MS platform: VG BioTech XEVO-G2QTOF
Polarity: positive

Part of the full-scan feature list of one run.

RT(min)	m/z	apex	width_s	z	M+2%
5.91	568.239	4.7e2	3	-	-
5.91	123.077	1.7e2	7	-	-
5.92	265.159	1.5e2	6	-	-
5.92	434.242	3.5e1	8	-	-
6.20	125.095	3.5e1	3	-	-
6.25	125.098	7.8e1	1	-	-
6.25	169.085	7.4e1	3	-	-
6.26	123.081	1.2e2	2	-	-
6.29	123.076	3.9e1	3	-	-
6.91	973.533	3.6e3	3	1	-
6.91	469.258	2.6e3	4	-	-
6.91	283.169	1.8e3	4	1	-
6.91	169.085	1.1e3	4	-	-
6.91	265.158	8.7e2	6	-	-
6.91	301.178	4.9e2	5	-	-
6.91	451.247	4.8e2	4	-	-
6.92	433.239	6.2e2	4	-	-
7.42	149.023	4.6e2	3	-	-
10.88	123.119	4.5e1	4	-	-
10.90	97.099	6.4e1	4	-	-
11.09	563.246	6.5e1	2	-	-
11.09	621.271	2.2e3	3	1	12
11.09	622.290	3.6e2	2	-	-
11.17	592.268	1.7e2	3	-	-
11.26	124.110	1.3e2	4	-	-
11.39	607.292	5.3e3	3	1	7
11.39	473.229	4.7e1	2	-	-
11.39	547.281	3.8e2	2	-	-
11.39	460.208	6.9e1	2	-	-
11.39	462.222	4.4e1	2	-	-
11.39	459.212	4.4e1	5	-	-
11.40	548.260	1.8e2	2	1	-
11.41	547.265	5.9e2	4	-	-
11.41	433.244	2.5e1	2	-	-
11.41	460.230	6.7e1	2	-	-
11.42	606.289	3.1e2	4	-	-
11.42	610.298	3.5e1	3	-	-
11.57	785.464	7.0e2	4	-	-
11.65	149.933	1.2e2	8	-	-
11.88	69.070	4.0e1	4	-	-
11.95	149.933	1.3e2	3	-	-
11.97	147.929	1.6e2	2	-	-
11.99	108.903	7.3e1	5	-	-
12.12	147.930	1.3e2	3	-	-
12.35	147.930	1.1e2	3	-	-
12.36	149.931	1.0e2	8	-	-
12.43	149.935	1.1e2	9	-	-
12.44	149.925	7.7e1	4	-	-
12.51	106.903	6.9e1	3	-	-
12.53	149.931	1.5e2	4	-	-
12.53	147.929	1.4e2	1	-	-
12.61	224.160	1.6e2	2	-	-
12.65	124.109	4.6e1	5	-	-
12.72	106.904	3.4e1	4	-	-
13.67	97.969	6.4e1	6	-	-
13.97	97.970	3.1e1	4	-	-
14.19	97.968	5.8e1	4	-	-
